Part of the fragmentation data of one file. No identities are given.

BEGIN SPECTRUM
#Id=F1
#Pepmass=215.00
#m/z (Th), I(rel)
41.0000, 48.5
55.0000, 100.0
70.0000, 23.0
82.0000, 52.2
92.0000, 9.2
102.0000, 7.9
112.0000, 6.4
131.0000, 9.4
165.0000, 3.5
END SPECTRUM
